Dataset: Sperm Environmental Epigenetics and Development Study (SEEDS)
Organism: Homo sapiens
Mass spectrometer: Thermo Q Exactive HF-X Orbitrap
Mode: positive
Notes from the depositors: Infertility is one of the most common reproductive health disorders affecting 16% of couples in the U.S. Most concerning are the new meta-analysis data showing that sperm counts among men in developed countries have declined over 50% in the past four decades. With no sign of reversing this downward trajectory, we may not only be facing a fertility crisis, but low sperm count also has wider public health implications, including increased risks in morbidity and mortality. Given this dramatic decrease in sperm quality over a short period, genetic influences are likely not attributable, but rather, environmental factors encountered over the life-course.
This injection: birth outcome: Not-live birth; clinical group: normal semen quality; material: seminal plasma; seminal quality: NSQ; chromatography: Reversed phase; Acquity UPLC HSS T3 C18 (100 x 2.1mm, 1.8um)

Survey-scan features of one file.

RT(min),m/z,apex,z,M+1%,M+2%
16.54,617.5120,1.3e6,1,42,-
16.59,350.9875,8.6e5,-,-,-
16.61,122.9749,1.9e7,1,2,-
16.61,157.0837,1.4e7,-,-,-
16.61,153.0888,1.8e6,-,-,-
16.64,104.1071,1.1e7,-,-,-
16.67,95.3225,1.0e7,-,-,-
16.67,369.3515,2.3e6,1,41,-
16.69,376.3420,2.2e7,-,-,-
16.69,387.2749,1.6e7,2,46,-
16.69,299.2943,1.3e7,-,-,-
16.69,461.2406,1.1e7,-,-,-
16.69,459.2401,7.0e6,1,24,-
16.69,95.0856,6.7e6,-,-,-
16.69,365.3237,6.3e6,-,-,-
16.69,249.2575,6.1e6,-,-,-
16.69,462.2374,6.0e6,-,-,-
16.69,109.1013,5.7e6,-,-,-
16.69,397.2715,5.5e6,-,-,-
16.69,386.2746,5.2e6,-,-,-
16.69,435.3058,4.6e6,-,-,-
16.69,463.2350,3.7e6,-,-,-
16.69,81.0699,2.4e6,-,-,-
16.69,123.1169,2.0e6,-,-,-
16.69,156.0996,1.8e6,-,-,-
16.69,137.1326,1.5e6,-,-,-
16.69,443.2678,1.1e6,-,-,-
16.69,111.1169,8.2e5,-,-,-
16.69,452.2095,7.6e5,-,-,-
16.76,157.0836,1.4e7,-,-,-
16.76,122.9851,4.5e6,-,-,-
16.79,122.9749,2.4e7,-,-,-
16.79,121.9873,1.7e7,-,-,-
16.79,192.0085,1.5e7,-,-,-
16.79,108.0809,1.1e7,-,-,-
16.82,151.0053,1.8e7,-,-,-
16.84,83.0604,2.0e7,-,-,-
16.84,181.0495,1.3e6,-,-,-
16.87,134.1159,8.0e5,-,-,-
16.90,393.2974,2.3e7,-,-,-
16.90,122.9851,5.5e6,-,-,-
16.92,157.0836,1.7e7,-,-,-
16.92,167.9785,7.9e5,-,-,-
17.00,427.2819,1.1e6,-,-,-
17.03,121.9873,2.3e7,-,-,-
17.03,667.5276,8.6e5,-,-,-
17.05,167.9880,5.3e6,-,-,-
17.08,157.0836,1.9e7,-,-,-
17.11,150.9699,7.5e5,-,-,-
17.13,671.5743,4.6e6,1,50,-
17.13,168.9859,4.0e6,-,-,-
17.21,521.2411,1.1e6,-,-,-
17.24,419.3155,1.3e7,1,25,-
17.24,149.0235,5.6e6,1,8,-
17.24,163.0390,3.7e6,-,-,-
17.24,859.6069,2.3e6,1,67,-
17.24,522.2383,1.0e6,-,-,-
17.24,110.3224,9.7e5,-,-,-
17.24,457.2712,8.0e5,-,-,-
17.24,553.2673,7.8e5,-,-,-
17.24,166.9791,7.8e5,-,-,-
17.29,123.9930,1.1e7,-,-,-
17.29,181.0495,3.9e6,-,-,-
17.32,153.0057,2.0e7,-,-,-
17.35,455.3131,6.4e6,1,29,-
17.37,166.9807,1.8e6,-,-,-
17.40,157.0836,2.0e7,-,-,-
17.40,134.9587,1.9e7,-,-,-
17.40,569.4543,2.4e6,-,-,-
17.40,166.9881,1.8e6,-,-,-
17.40,176.9227,1.8e6,-,-,-
17.45,184.0735,1.2e6,-,-,-
17.51,153.0057,2.1e7,-,-,-
17.51,123.9930,1.2e7,-,-,-
17.51,269.2262,1.4e6,-,-,-
17.53,644.5957,5.4e6,1,37,-
17.53,604.6033,1.3e6,-,-,-
17.58,166.9813,1.8e6,-,-,-
17.61,469.3289,1.7e7,1,30,-
17.61,829.7265,9.6e5,1,71,-
17.64,166.9815,2.0e6,-,-,-
17.64,167.9795,1.3e6,-,-,-
17.66,153.0057,2.1e7,-,-,-
17.66,157.0836,2.0e7,-,-,-
17.66,123.9930,1.3e7,-,-,-
17.66,168.9768,7.7e5,-,-,-
17.69,447.3448,2.9e6,1,28,-
17.72,150.9700,1.0e6,-,-,-
17.74,670.6114,1.9e6,-,-,-
17.74,166.9898,1.3e6,-,-,-
17.79,201.0065,2.0e7,-,-,-
17.85,396.2639,3.4e6,-,-,-
17.87,725.5572,2.3e7,1,41,-
17.87,380.7497,4.8e6,-,-,-
17.87,380.2507,4.2e6,-,-,-
17.87,184.0734,4.2e6,-,-,-
17.87,379.2504,2.8e6,-,-,-
17.93,123.9828,1.3e7,-,-,-
17.93,166.9870,3.2e6,-,-,-
17.93,150.9700,9.0e5,-,-,-
17.95,129.0303,2.6e7,-,-,-
17.95,153.0057,2.4e7,-,-,-
17.95,74.0964,1.8e7,-,-,-
17.95,619.5278,2.0e6,-,-,-
17.98,837.6830,9.8e5,-,-,-
18.01,815.7008,5.2e6,1,52,-
18.09,806.5703,4.4e6,-,-,-
18.11,159.9823,1.7e7,-,-,-
18.11,118.1202,8.0e5,-,-,-
18.14,157.0836,2.2e7,-,-,-
18.14,123.9930,1.4e7,-,-,-
18.19,758.5701,8.8e6,1,47,-
18.22,153.0057,2.5e7,-,-,-
18.22,134.9587,2.3e7,-,-,-
18.27,645.5435,1.1e6,-,-,-
18.30,167.9879,7.9e6,-,-,-
18.30,146.1177,7.5e5,-,-,-
18.38,784.5857,3.3e6,1,45,-
18.38,806.5681,1.6e6,-,-,-
18.41,167.9879,8.1e6,-,-,-
18.41,731.6069,5.8e6,1,46,-
18.41,168.9769,9.3e5,-,-,-
18.43,168.9858,5.0e6,-,-,-
18.43,166.9807,2.2e6,-,-,-
18.43,167.9788,1.2e6,-,-,-
18.43,184.0735,8.1e5,-,-,-
18.46,734.5701,1.9e7,-,-,-
18.46,724.5282,1.4e7,1,42,-
18.46,792.5909,3.7e6,-,-,-
18.49,750.5437,1.8e7,-,-,-
18.49,671.5743,1.1e7,1,48,-
18.49,855.7423,4.6e6,1,63,-
18.49,905.7583,2.7e6,1,60,-
18.49,553.4597,2.2e6,-,-,-
18.59,760.5859,1.5e7,1,48,11
18.59,782.5681,7.7e6,-,-,-
18.62,585.4496,4.6e6,-,-,-
18.62,718.5391,4.4e6,-,-,-
18.73,173.0289,1.9e7,-,-,-
18.75,159.9823,2.3e7,-,-,-
18.75,130.9796,1.7e7,-,-,-
18.75,744.5546,2.9e6,-,-,-
18.75,166.9816,2.6e6,-,-,-
18.75,168.9770,1.1e6,-,-,-
18.75,166.9982,9.4e5,-,-,-
18.78,123.9828,1.6e7,-,-,-
18.78,123.9930,1.3e7,-,-,-
18.78,569.4544,4.0e6,-,-,-
18.80,167.9879,9.5e6,-,-,-
18.80,786.6014,4.0e6,1,46,-
18.86,166.9808,2.6e6,-,-,-
18.86,166.8495,7.5e5,-,-,-
18.88,166.9983,9.4e5,-,-,-
18.96,702.5439,7.0e6,1,38,-
19.02,133.0347,2.2e7,-,-,-
19.02,107.0493,9.3e5,-,-,-
19.04,812.6175,2.2e6,-,-,-
19.07,663.4542,2.0e7,1,46,-
19.07,759.6381,1.4e7,1,51,12
19.07,184.0735,1.2e6,-,-,-
19.10,728.5597,1.2e6,-,-,-
19.15,133.0347,2.4e7,-,-,-
19.26,163.9877,2.2e7,-,-,-
19.26,123.9828,1.9e7,-,-,-
19.28,159.9823,2.3e7,-,-,-
19.28,257.4801,8.4e5,-,-,-
19.31,167.9880,1.2e7,-,-,-
19.31,672.6272,3.5e6,1,52,-
19.33,788.6172,2.8e6,1,60,-
19.33,785.6541,2.1e6,1,43,-
19.36,166.9812,3.1e6,-,-,-
